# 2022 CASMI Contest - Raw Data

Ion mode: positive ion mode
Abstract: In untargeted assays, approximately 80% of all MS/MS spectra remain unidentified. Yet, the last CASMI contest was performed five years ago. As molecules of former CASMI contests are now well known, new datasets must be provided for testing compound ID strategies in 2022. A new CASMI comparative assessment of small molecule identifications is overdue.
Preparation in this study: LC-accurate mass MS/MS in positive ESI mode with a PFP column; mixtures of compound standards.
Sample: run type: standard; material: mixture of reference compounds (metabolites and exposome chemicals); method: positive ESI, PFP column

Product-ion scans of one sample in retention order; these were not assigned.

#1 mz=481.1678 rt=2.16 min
mz <- c(481.1686, 335.1107, 294.0582, 331.0995, 304.2477, 349.3680)
relInt <- c(999, 117, 105, 82, 67, 49)
